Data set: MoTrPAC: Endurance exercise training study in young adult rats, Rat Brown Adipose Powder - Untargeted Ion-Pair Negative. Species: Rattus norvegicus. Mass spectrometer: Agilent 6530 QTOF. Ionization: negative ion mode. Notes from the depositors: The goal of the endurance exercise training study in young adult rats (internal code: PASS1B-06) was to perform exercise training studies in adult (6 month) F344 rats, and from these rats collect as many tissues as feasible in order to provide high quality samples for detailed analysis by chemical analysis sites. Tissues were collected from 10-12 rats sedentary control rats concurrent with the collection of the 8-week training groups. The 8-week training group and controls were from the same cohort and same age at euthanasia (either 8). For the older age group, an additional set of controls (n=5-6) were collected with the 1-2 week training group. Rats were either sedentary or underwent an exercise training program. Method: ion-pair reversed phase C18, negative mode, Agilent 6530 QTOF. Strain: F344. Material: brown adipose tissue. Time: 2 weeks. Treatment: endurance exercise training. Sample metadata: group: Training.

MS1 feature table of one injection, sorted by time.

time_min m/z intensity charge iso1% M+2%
7.52 425.000 6.8e3 - - -
7.52 157.013 5.0e3 - - -
7.52 431.011 4.9e3 - - -
7.52 437.003 4.5e3 - - -
7.52 85.028 4.5e3 - - -
7.52 185.007 4.3e3 - - -
7.52 430.978 4.1e3 - - -
7.52 442.973 4.1e3 - - -
7.52 349.013 4.0e3 - - -
7.52 206.981 3.8e3 - - -
7.52 393.007 3.6e3 - - -
7.52 606.985 3.3e3 - - -
7.52 600.964 3.3e3 - - -
7.52 1024.005 3.2e3 - - -
7.52 271.012 3.0e3 - - -
7.52 75.010 3.0e3 - - -
7.52 542.974 2.8e3 - - -
7.52 513.017 2.8e3 - - -
7.52 161.014 2.7e3 - - -
7.52 486.963 2.7e3 - - -
7.53 476.103 3.9e3 - - -
7.53 468.990 3.7e3 - - -
7.53 360.973 3.3e3 - - -
7.53 315.000 2.4e3 - - -
7.53 288.984 2.2e3 - - -
7.55 87.010 5.6e3 - - -
7.55 524.972 3.5e3 - - -
7.55 439.980 3.4e3 - - -
7.55 415.001 2.7e3 - - -
7.55 452.982 2.5e3 - - -
7.55 1037.931 2.5e3 - - -
7.55 459.028 2.2e3 - - -
7.55 171.987 2.2e3 - - -
7.57 311.015 7.0e3 - - -
7.57 320.093 5.6e3 - - -
7.57 313.990 3.6e3 - - -
7.57 432.114 3.5e3 - - -
7.57 342.075 3.3e3 - - -
7.57 496.998 3.1e3 - - -
7.57 368.154 2.3e3 - - -
7.58 490.989 3.6e3 - - -
7.58 435.086 2.5e3 - - -
7.62 456.996 5.3e3 - - -
7.62 562.986 3.0e3 - - -
7.62 116.973 2.3e3 - - -
7.62 188.019 2.2e3 - - -
7.63 374.994 7.7e3 1 18 -
7.63 100.935 5.4e3 - - -
7.63 454.175 4.8e3 - - -
7.63 292.991 3.3e3 - - -
7.63 363.008 2.9e3 - - -
7.63 199.023 2.8e3 - - -
7.63 520.980 2.3e3 - - -
7.65 347.013 5.9e3 - - -
7.65 378.189 3.8e3 - - -
7.65 382.013 3.5e3 - - -
7.65 343.032 2.5e3 - - -
7.65 472.145 2.4e3 - - -
7.65 445.009 2.2e3 - - -
7.67 463.013 1.2e4 1 17 -
7.67 132.925 1.0e4 - - -
7.67 522.969 4.8e3 1 31 -
7.67 482.986 4.5e3 - - -
7.67 507.979 3.7e3 - - -
7.67 343.970 3.6e3 - - -
7.67 464.991 3.1e3 - - -
7.67 438.985 2.9e3 - - -
7.67 472.148 2.8e3 - - -
7.67 356.993 2.4e3 - - -
7.68 480.986 8.8e3 - - -
7.68 316.980 7.0e3 - - -
7.68 306.052 6.9e3 - - -
7.68 440.966 6.2e3 - - -
7.68 223.021 5.0e3 - - -
7.68 400.981 4.5e3 - - -
7.68 390.144 4.2e3 - - -
7.68 383.985 4.1e3 - - -
7.68 540.975 4.1e3 - - -
7.68 318.977 3.5e3 - - -
7.68 429.016 3.1e3 - - -
7.68 518.953 2.9e3 - - -
7.70 387.027 9.9e3 1 21 -
7.70 296.186 6.3e3 1 25 -
7.70 131.946 3.9e3 - - -
7.70 511.016 3.7e3 - - -
7.70 501.960 2.3e3 - - -
7.70 390.002 2.3e3 - - -
7.70 593.018 2.2e3 - - -
7.72 545.017 3.3e3 - - -
7.72 662.990 2.9e3 - - -
7.72 378.101 2.8e3 - - -
7.72 536.177 2.3e3 - - -
7.72 638.972 2.3e3 - - -
7.73 407.019 7.0e3 - - -
7.73 482.997 5.9e3 - - -
7.73 372.172 5.4e3 - - -
7.73 489.023 4.6e3 - - -
7.73 546.990 3.8e3 1 45 -
7.73 215.923 3.7e3 - - -
7.73 218.007 3.6e3 - - -
7.73 299.160 3.3e3 - - -
7.73 382.988 3.2e3 - - -
7.73 564.999 3.1e3 - - -
7.73 215.186 2.9e3 - - -
7.73 185.044 2.9e3 - - -
7.73 604.971 2.8e3 - - -
7.73 538.999 2.8e3 - - -
7.73 103.041 2.5e3 - - -
7.73 651.039 2.5e3 - - -
7.73 511.228 2.5e3 - - -
7.73 494.202 2.5e3 - - -
7.73 464.014 2.5e3 - - -
7.73 418.095 2.3e3 - - -
7.73 492.001 2.3e3 - - -
7.73 571.026 2.2e3 - - -
7.75 143.992 1.1e4 - - -
7.75 236.972 7.4e3 - - -
7.75 587.003 6.2e3 - - -
7.75 409.994 5.5e3 - - -
7.75 358.951 5.3e3 - - -
7.75 469.029 5.1e3 - - -
7.75 425.974 4.8e3 1 35 -
7.75 628.993 2.8e3 - - -
7.75 364.963 2.7e3 - - -
7.75 499.986 2.3e3 - - -
7.75 680.960 2.2e3 - - -
7.75 686.977 2.2e3 - - -
7.75 426.023 2.2e3 - - -
7.77 465.988 3.1e3 - - -
7.77 483.962 3.1e3 - - -
7.77 441.969 2.4e3 - - -
7.77 589.980 2.3e3 - - -
7.78 259.023 7.0e3 - - -
7.78 282.959 4.7e3 - - -
7.78 319.955 2.5e3 - - -
7.80 219.979 9.9e3 - - -
7.80 343.999 3.3e3 - - -
7.80 237.952 3.3e3 - - -
7.80 250.993 2.7e3 - - -
7.80 401.958 2.5e3 - - -
7.82 168.991 4.8e3 - - -
7.82 200.955 3.2e3 - - -
7.82 279.917 2.6e3 - - -
7.82 285.933 2.6e3 - - -
7.82 338.991 2.2e3 - - -
7.83 253.969 4.9e3 - - -
7.83 222.954 3.0e3 - - -
7.87 515.009 1.1e4 - - -
7.87 599.985 4.0e3 1 26 -
7.87 268.917 2.3e3 - - -
7.88 839.042 8.9e3 1 29 14
7.88 96.970 5.9e3 - - -
7.88 449.058 5.7e3 1 24 -
7.88 861.026 4.9e3 - - -
7.88 505.976 4.5e3 - - -
7.88 511.036 3.9e3 - - -
7.88 520.973 3.5e3 - - -
7.88 511.993 3.0e3 - - -
7.88 523.949 2.6e3 - - -
7.88 504.941 2.4e3 - - -
7.90 386.025 1.2e4 - - -
7.90 423.971 1.1e4 - - -
7.90 429.988 1.1e4 1 14 -
7.90 492.984 9.8e3 1 20 10
7.90 503.000 9.0e3 1 21 -
7.90 438.970 8.3e3 - - -
7.90 1009.048 7.7e3 1 39 18
7.90 78.960 6.1e3 - - -
7.90 1100.042 5.7e3 1 36 -
7.90 691.029 5.7e3 - - -
7.90 481.017 5.4e3 1 25 -
7.90 685.015 5.3e3 - - -
7.90 1163.081 5.2e3 1 36 23
7.90 1031.029 4.8e3 1 36 -
7.90 1185.056 4.8e3 1 43 -
7.90 441.946 4.7e3 - - -
7.90 769.990 4.7e3 1 26 -
7.90 280.023 4.6e3 - - -
7.90 832.985 4.3e3 1 31 -
7.90 524.982 4.2e3 - - -
7.90 1094.025 4.2e3 1 36 -
7.90 483.992 3.7e3 1 35 -
7.90 583.058 3.6e3 - - -
7.90 442.987 3.3e3 - - -
7.90 745.034 3.1e3 1 24 -
7.90 842.055 3.0e3 - - -
7.90 789.003 2.9e3 - - -
7.90 706.994 2.6e3 1 26 -
7.90 1116.007 2.4e3 - - -
7.90 747.067 2.3e3 - - -
7.92 486.968 8.6e3 1 14 -
7.92 748.007 7.7e3 1 29 -
7.92 302.004 4.4e3 - - -
7.92 211.001 3.6e3 - - -
7.92 767.022 3.5e3 1 28 -
7.92 768.971 2.3e3 - - -
7.93 509.017 4.5e3 - - -
7.93 508.950 3.2e3 - - -
7.93 986.138 2.2e3 1 33 -
7.95 577.963 3.1e3 - - -
7.95 571.944 2.6e3 - - -
7.95 789.076 2.5e3 - - -
7.95 661.086 2.4e3 - - -
8.00 979.947 8.9e3 - - -
8.00 1034.061 6.2e3 1 31 17
8.00 214.166 5.7e3 - - -
8.00 801.990 4.4e3 - - -
8.00 673.033 3.9e3 - - -
8.00 1056.040 3.8e3 1 61 -
8.00 708.019 3.1e3 - - -
8.02 446.934 1.1e4 - - -
8.02 444.981 8.9e3 - - -
8.02 447.949 4.8e3 - - -
8.02 1087.021 4.5e3 - - -
8.02 78.954 3.6e3 - - -
8.02 817.955 3.5e3 - - -
8.02 516.999 3.5e3 - - -
8.02 434.041 3.5e3 1 23 -
8.02 516.958 2.7e3 - - -
8.02 1061.559 2.4e3 2 69 -
8.03 1065.576 6.3e3 1 42 -
8.03 461.944 5.3e3 - - -
8.03 1058.575 4.3e3 - - -
8.03 1073.583 4.3e3 - - -
8.03 895.049 4.0e3 2 58 -
8.03 453.967 4.0e3 - - -
8.03 795.975 3.8e3 1 36 -
8.03 1076.565 3.7e3 2 132 -
8.03 1069.061 3.6e3 2 97 -
8.03 832.963 3.4e3 - - -
8.03 902.554 3.3e3 2 75 -
8.03 1080.573 3.2e3 - - -
8.03 754.008 2.9e3 1 41 -
8.03 466.003 2.4e3 - - -
8.03 910.056 2.3e3 - - -
8.03 1087.556 2.2e3 1 79 -
8.05 1117.039 1.0e4 1 53 25
8.05 1110.069 9.1e3 - - -
8.05 216.988 9.0e3 1 11 -
8.05 810.983 5.9e3 1 34 -
8.05 459.988 5.9e3 1 14 -
8.05 1111.052 5.2e3 1 43 -
8.05 462.964 4.2e3 - - -
8.05 298.986 3.9e3 - - -
8.05 1084.567 3.3e3 2 77 -
8.05 1133.036 2.9e3 1 49 29
8.05 1124.011 2.3e3 - - -
8.05 901.975 2.2e3 - - -
8.07 816.999 8.7e3 1 34 -
8.07 832.008 5.4e3 1 45 -
8.07 1132.049 3.9e3 - - -
8.07 825.992 2.8e3 - - -
8.07 510.943 2.3e3 - - -
8.08 983.924 4.1e3 - - -
8.12 532.008 3.4e3 - - -
8.17 983.994 3.8e3 - - -
8.18 301.981 2.7e3 - - -
8.20 217.003 9.5e3 - - -
8.20 299.006 4.4e3 - - -
8.20 222.952 3.5e3 - - -
8.22 161.914 4.2e3 - - -
8.22 143.992 4.1e3 - - -
8.23 219.978 6.1e3 - - -
8.23 306.051 3.5e3 - - -
8.25 381.009 3.7e3 - - -
8.25 307.097 3.5e3 1 28 -
8.25 234.976 3.3e3 - - -
8.30 225.927 4.8e3 - - -
8.33 134.047 3.4e3 - - -
8.33 643.249 2.2e3 1 41 -
8.35 434.072 4.6e3 - - -
8.38 354.134 4.6e3 1 14 -
8.38 358.198 2.9e3 - - -
8.40 243.900 2.7e3 - - -
8.43 124.984 2.4e3 - - -
8.45 335.065 1.1e4 1 15 -
8.45 141.017 4.2e3 - - -
8.45 116.929 3.0e3 - - -
8.45 420.042 2.4e3 - - -
8.46 321.050 3.7e3 - - -
8.48 680.112 5.5e3 - - -
8.50 510.062 7.1e3 - - -
8.50 509.994 6.2e3 1 18 -
8.50 450.041 5.3e3 1 24 -
8.50 682.128 5.2e3 - - -
8.50 507.020 5.0e3 - - -
8.50 668.112 4.2e3 1 31 -
8.50 1100.118 4.2e3 - - -
8.50 464.974 3.2e3 - - -
8.50 1164.107 2.3e3 - - -
8.51 794.060 9.7e3 1 31 -
8.51 504.046 9.5e3 1 23 -
8.51 791.088 8.5e3 1 29 -
8.51 368.038 8.4e3 - - -
8.51 461.997 6.6e3 - - -
8.51 1073.157 5.4e3 2 75 -
8.51 707.136 5.1e3 - - -
8.51 888.632 4.8e3 2 73 -
8.51 885.625 4.7e3 2 63 -
8.51 211.001 4.5e3 - - -
8.51 1081.140 4.4e3 2 78 -
8.51 670.093 4.1e3 1 30 -
8.51 1160.138 3.2e3 - - -
8.51 749.040 2.9e3 - - -
8.51 150.980 2.4e3 - - -
8.51 360.074 2.3e3 - - -
8.51 91.701 2.2e3 - - -
8.51 797.099 2.2e3 - - -
8.53 361.075 1.2e4 - - -
8.53 59.960 1.0e4 - - -
8.53 78.960 9.5e3 - - -
8.53 709.121 5.7e3 - - -
8.53 1096.101 5.6e3 1 37 54
8.53 59.881 5.2e3 - - -
8.53 63.455 5.0e3 - - -
8.53 443.987 5.0e3 - - -
8.53 61.115 4.6e3 - - -
8.53 61.697 4.6e3 - - -
8.53 96.970 4.2e3 - - -
8.53 60.038 4.2e3 - - -
8.53 61.063 4.1e3 - - -
8.53 60.116 4.1e3 - - -
8.53 1070.149 4.0e3 2 87 -
8.53 59.908 3.8e3 - - -
8.53 61.617 3.6e3 - - -
8.53 59.802 3.5e3 - - -
8.53 80.564 3.3e3 - - -
8.53 61.168 3.2e3 - - -
8.53 62.281 3.1e3 - - -
8.53 89.745 3.0e3 - - -
8.53 1054.199 2.9e3 - - -
8.53 61.855 2.9e3 - - -
8.53 59.854 2.8e3 - - -
8.53 124.245 2.8e3 - - -
8.53 61.221 2.8e3 - - -
8.53 79.268 2.8e3 - - -
8.53 100.743 2.6e3 - - -
8.53 102.174 2.6e3 - - -
8.53 89.651 2.6e3 - - -
8.53 80.507 2.5e3 - - -
8.53 63.294 2.5e3 - - -
8.53 62.174 2.4e3 - - -
8.53 61.538 2.4e3 - - -
8.53 102.108 2.4e3 - - -
8.53 81.932 2.4e3 - - -
8.53 63.133 2.3e3 - - -
8.53 102.239 2.3e3 - - -
8.53 81.873 2.2e3 - - -
8.53 62.385 2.2e3 - - -
8.53 63.535 2.2e3 - - -
8.53 61.010 2.2e3 - - -
8.53 64.585 2.2e3 - - -
8.55 459.196 9.7e3 - - -
8.55 1062.666 9.2e3 1 25 -
8.55 793.046 7.9e3 - - -
8.55 146.083 5.2e3 - - -
8.55 1059.157 4.5e3 2 83 -
8.55 88.041 3.9e3 - - -
8.55 663.135 3.7e3 - - -
8.55 899.625 3.7e3 2 69 -
8.55 61.776 3.7e3 - - -
8.55 666.109 3.7e3 - - -
8.55 1140.106 3.7e3 1 58 -
8.55 896.617 3.7e3 2 87 -
8.55 672.126 3.5e3 - - -
8.55 62.334 3.3e3 - - -
8.55 80.625 3.1e3 - - -
8.55 609.131 2.8e3 - - -
8.55 63.616 2.5e3 - - -
8.55 91.888 2.4e3 - - -
8.55 950.177 2.4e3 - - -
8.55 688.503 2.3e3 - - -
8.56 300.106 1.0e4 1 20 -
8.56 316.076 4.8e3 - - -
8.56 737.084 4.5e3 - - -
8.56 956.194 3.3e3 - - -
8.56 274.024 2.8e3 - - -
8.56 1162.091 2.6e3 - - -
8.56 316.034 2.2e3 - - -
8.56 493.135 2.2e3 - - -
8.58 513.037 5.8e3 - - -
8.58 731.078 3.8e3 1 35 -
8.58 815.028 3.5e3 - - -
8.58 722.195 3.4e3 - - -
8.58 382.110 2.6e3 - - -
8.58 376.095 2.6e3 - - -
8.58 385.085 2.4e3 - - -
8.60 438.127 5.8e3 - - -
8.60 1163.104 5.0e3 - - -
8.60 1169.123 5.0e3 1 43 -
8.60 813.073 4.2e3 - - -
8.60 526.028 3.7e3 - - -
8.60 529.004 2.9e3 - - -
8.60 430.063 2.7e3 - - -
8.61 816.045 3.1e3 1 46 -
8.61 453.016 2.7e3 - - -
8.63 516.012 1.1e4 1 17 -
8.63 678.159 6.9e3 1 26 -
8.63 885.056 4.5e3 - - -
8.63 879.040 3.6e3 1 21 -
